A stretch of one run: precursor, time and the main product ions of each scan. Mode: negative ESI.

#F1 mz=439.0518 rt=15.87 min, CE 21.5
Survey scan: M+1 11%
61.0791 5
68.9943 7
86.9636 6
97.9031 5
112.9843 90
162.0256 9
192.9307 6
325.0589 100
361.2087 5

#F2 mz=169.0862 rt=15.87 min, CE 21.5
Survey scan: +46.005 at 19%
97.0641 9
116.8710 6
124.8999 6
125.0597 11
125.0959 100
169.0862 40

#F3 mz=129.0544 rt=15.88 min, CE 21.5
84.9372 19
84.9838 38
85.0281 47
99.9245 100

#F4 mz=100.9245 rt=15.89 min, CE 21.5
83.9292 2
100.9247 100

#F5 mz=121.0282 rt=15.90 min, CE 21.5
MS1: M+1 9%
94.0286 4
115.0593 3
121.0282 100

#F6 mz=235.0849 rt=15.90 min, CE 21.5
70.9967 87
83.8706 16
90.9318 53
102.9324 20
103.9181 21
106.9265 18
128.9841 25
145.0057 16
145.0153 100
146.9589 38
173.0101 38
202.9381 36
223.8057 15

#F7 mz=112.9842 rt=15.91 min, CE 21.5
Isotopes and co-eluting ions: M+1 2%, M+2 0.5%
59.0487 1
68.9943 100
70.5162 1
112.9843 10

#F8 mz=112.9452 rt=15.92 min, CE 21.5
59.0487 1
68.9943 100

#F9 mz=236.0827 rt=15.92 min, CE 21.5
91.9299 27
103.9188 26
145.9292 13
174.0095 20
176.0243 69
178.0400 100
192.1115 9
236.0830 17

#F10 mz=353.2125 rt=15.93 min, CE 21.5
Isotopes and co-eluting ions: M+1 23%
52.0170 2
54.9953 2
65.9523 2
72.9544 2
95.0693 2
219.8026 2
353.2126 100

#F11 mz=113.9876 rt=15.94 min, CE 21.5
59.0488 3
68.9943 100
69.9976 91
97.9299 30
113.9875 16

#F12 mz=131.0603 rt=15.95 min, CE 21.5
85.0645 5
87.0436 12
98.9376 4
99.9244 22
113.9248 64
131.0604 100

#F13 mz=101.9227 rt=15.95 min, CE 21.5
57.0331 3
99.9244 100
101.9227 83

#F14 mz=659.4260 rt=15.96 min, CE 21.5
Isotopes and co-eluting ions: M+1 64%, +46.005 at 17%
97.8625 2
119.1223 2
121.0340 2
123.9482 2
162.0242 3
163.0328 25
186.7753 2
230.7422 2
245.0750 25
254.7878 2
380.8294 2
454.4380 2
625.5590 2
631.4296 3
641.4177 6
643.5159 2
659.4254 100

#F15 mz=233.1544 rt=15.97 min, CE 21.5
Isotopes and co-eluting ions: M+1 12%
50.0741 1
51.0130 1
83.0487 2
143.9518 1
163.1432 1
188.9410 1
233.1542 100

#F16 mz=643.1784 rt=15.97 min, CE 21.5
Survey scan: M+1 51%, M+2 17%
87.9880 3
100.9320 13
115.9194 52
152.1171 3
158.9746 100
220.0551 3
226.2003 3

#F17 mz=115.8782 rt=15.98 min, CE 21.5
99.9243 100
115.8818 5

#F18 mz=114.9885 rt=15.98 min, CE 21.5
68.9943 13
92.0715 1
97.9299 11
99.0768 1
99.8905 1
99.9243 100
114.9882 2

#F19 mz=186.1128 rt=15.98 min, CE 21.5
64.0018 3
66.0429 4
67.0263 4
71.0466 9
71.0508 15
71.9850 4
125.0959 71
135.1088 3
142.8971 20
158.8923 33
175.7837 4
186.1128 100

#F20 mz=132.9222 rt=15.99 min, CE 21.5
100.9323 9
115.9194 100
116.9197 5
132.9223 20

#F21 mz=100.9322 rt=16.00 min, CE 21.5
70.8981 2
100.9322 100

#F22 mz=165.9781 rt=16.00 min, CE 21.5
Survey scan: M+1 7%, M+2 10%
57.9745 1
134.0056 1
165.9781 100

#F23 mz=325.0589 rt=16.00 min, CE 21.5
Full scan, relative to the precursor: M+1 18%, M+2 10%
161.0172 1
162.0247 28
163.0325 16
325.0590 100

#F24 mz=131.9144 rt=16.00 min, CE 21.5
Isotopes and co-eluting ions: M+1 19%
69.9828 6
99.9244 7
100.9322 6
115.9194 100

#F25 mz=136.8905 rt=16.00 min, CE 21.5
86.0631 2
93.0332 27
136.8906 100

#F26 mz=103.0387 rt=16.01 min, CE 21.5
57.0331 100
59.0487 18
99.9244 15
100.9244 42
103.0387 27

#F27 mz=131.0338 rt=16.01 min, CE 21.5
85.0644 11
87.0437 27
98.9375 6
99.9244 31
113.9249 100
131.0340 10

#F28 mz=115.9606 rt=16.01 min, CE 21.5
70.7379 10
99.9243 100
115.9585 5

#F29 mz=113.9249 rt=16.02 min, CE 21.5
50.9070 1
57.0330 1
68.9943 34
69.9976 32
70.0281 1
78.0366 1
97.9299 11
113.9249 100

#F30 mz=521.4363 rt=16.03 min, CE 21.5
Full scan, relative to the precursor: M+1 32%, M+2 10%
57.9387 6
70.9603 1
293.0635 1
312.1974 1
468.3335 1
521.4361 100

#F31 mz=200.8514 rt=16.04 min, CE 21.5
99.9243 100
112.9389 7
156.8938 23
158.8924 7

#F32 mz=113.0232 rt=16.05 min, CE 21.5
59.0488 1
68.9943 100

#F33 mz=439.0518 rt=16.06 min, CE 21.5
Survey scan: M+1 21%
68.9942 6
70.9480 23
112.9843 66
142.9017 5
162.0262 5
163.0327 5
246.9918 5
325.0588 100

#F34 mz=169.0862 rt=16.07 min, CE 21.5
91.9376 7
97.0647 9
125.0595 15
125.0959 100
169.0864 42

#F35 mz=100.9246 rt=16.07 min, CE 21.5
83.9294 2
100.9247 100

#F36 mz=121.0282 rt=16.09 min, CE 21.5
94.0279 4
121.0282 100

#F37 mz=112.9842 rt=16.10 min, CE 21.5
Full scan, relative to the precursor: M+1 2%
59.0487 1
68.9942 100
112.9842 9

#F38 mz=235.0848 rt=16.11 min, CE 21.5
79.9367 14
87.9096 15
88.0996 16
89.9239 17
90.9320 52
91.9307 15
102.9321 25
103.9185 18
106.9266 21
128.9848 21
145.0152 100
146.9589 54
173.0101 20
202.9385 17

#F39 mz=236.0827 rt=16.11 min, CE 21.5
91.9297 21
96.8706 10
103.9186 35
135.9931 9
145.9296 10
146.9378 14
153.8825 9
162.8920 12
174.0090 31
176.0244 74
178.0400 100
236.0824 25

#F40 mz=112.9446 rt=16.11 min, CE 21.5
59.0488 1
68.9439 2
68.9942 100

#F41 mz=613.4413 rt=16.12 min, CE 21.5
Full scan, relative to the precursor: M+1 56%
70.9940 2
70.9970 9
147.0550 4
162.0580 2
163.0328 19
239.9499 2
273.8664 2
552.3101 2
585.4448 7
613.4409 100

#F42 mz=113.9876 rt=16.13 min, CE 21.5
59.0487 5
68.9943 100
69.9976 87
75.9380 2
95.1203 2
97.9299 32
99.8623 2
113.9877 17

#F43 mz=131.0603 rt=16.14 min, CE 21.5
68.0193 2
85.0644 6
87.0439 12
99.9243 21
113.9250 78
131.0604 100

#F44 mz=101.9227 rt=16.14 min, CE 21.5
91.0266 2
99.9244 100
101.9227 78

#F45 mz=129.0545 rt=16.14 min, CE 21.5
59.9810 17
84.9370 32
85.0279 61
88.8775 16
89.0062 17
99.9244 100
129.0547 24

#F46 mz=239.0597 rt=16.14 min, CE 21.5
68.9309 100
112.9838 4
154.0619 4
195.1384 32
206.9417 4
223.0278 79

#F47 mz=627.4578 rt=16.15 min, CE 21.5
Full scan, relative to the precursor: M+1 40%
71.0723 3
95.0465 2
98.1025 3
163.0327 24
228.8069 3
627.4548 100

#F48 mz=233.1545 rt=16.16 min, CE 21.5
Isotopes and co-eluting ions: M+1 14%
83.0489 1
165.9904 1
188.9421 1
233.1541 100

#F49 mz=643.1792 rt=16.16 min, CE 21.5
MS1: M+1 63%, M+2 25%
68.9344 100
100.9322 21
115.9194 50
158.9745 98
163.0327 5
183.1359 3
255.1811 3
476.3394 4

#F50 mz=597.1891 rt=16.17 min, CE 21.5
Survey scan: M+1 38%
58.9867 4
100.9321 12
112.9839 14
115.9192 41
158.0294 5
158.9744 100
222.0504 5
288.0033 5
430.7011 6

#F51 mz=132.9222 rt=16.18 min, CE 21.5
100.9322 9
115.9194 100
116.9195 4
132.9222 18

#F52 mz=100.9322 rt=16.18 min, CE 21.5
70.8955 1
70.8999 1
83.9293 1
100.9322 100

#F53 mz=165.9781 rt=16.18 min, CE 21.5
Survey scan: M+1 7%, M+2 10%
57.9744 1
134.0059 1
165.9781 100

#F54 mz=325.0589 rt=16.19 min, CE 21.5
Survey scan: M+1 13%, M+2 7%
161.0169 1
162.0246 29
163.0325 16
261.1151 1
325.0588 100

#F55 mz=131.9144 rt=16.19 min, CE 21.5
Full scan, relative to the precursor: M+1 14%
99.9242 7
100.9322 6
115.9194 100

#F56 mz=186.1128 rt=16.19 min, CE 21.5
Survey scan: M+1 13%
67.0160 3
69.9075 3
84.0601 3
102.9651 3
125.0960 48
127.8882 4
142.8968 13
158.8918 25
186.1127 100

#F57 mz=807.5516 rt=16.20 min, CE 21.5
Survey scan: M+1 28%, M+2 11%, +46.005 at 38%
163.0325 100
807.5514 4

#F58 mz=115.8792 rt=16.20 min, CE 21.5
99.9244 100

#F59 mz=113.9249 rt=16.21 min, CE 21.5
59.0487 2
68.9943 57
69.9976 60
79.9068 1
88.8673 1
97.9298 10
113.9249 100

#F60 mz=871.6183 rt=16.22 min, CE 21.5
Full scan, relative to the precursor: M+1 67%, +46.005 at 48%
163.0326 100
212.7834 1
279.2322 1
284.7533 1
701.0638 1
871.6205 7

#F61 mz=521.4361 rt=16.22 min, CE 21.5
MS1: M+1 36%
57.9387 6
145.1317 1
149.1685 2
270.1825 2
271.2877 2
305.6846 1
323.9890 2
438.6940 2
521.4363 100

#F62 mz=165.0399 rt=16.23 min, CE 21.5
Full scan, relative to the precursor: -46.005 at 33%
57.9744 12
77.9551 7
121.0283 43
121.0647 9
134.0055 17
149.0085 100
150.8252 8
165.0399 62

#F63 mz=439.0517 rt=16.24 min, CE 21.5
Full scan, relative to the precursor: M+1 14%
52.9169 11
58.0699 10
112.9843 100
139.9192 10
191.9509 12
206.2521 10
217.8280 11
325.0598 91
337.3134 11

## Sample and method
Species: Solanum lycopersicum
Instrument: Thermo Q Exactive Plus Orbitrap
Run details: treatment: control (no waterlogging); strain: Moneymaker; extract: isopropanol/chloroform/methanol lipid extraction; method: C30 reversed phase, negative mode; material: roots; chromatography: Reversed phase; Thermo Accucore C30 (150 x 2.1mm,2.6um)
Dataset: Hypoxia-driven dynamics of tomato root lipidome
